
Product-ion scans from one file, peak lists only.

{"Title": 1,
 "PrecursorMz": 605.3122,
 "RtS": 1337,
 "msms": [[605.312,100]]}

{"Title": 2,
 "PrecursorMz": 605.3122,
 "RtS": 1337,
 "msms": [[130.066,100],[180.099,95],[246.126,72],[108.045,68],[156.080,62],[217.091,52],[223.120,51],[274.122,47],[122.098,42],[144.079,41],[249.106,39],[247.134,38],[150.089,37],[232.105,34],[220.111,32],[134.058,31],[221.107,30],[194.093,30],[182.097,29],[218.095,28],[170.092,28],[158.096,27],[118.064,26],[222.131,24],[248.124,24],[231.094,23],[129.070,23],[207.102,22]]}
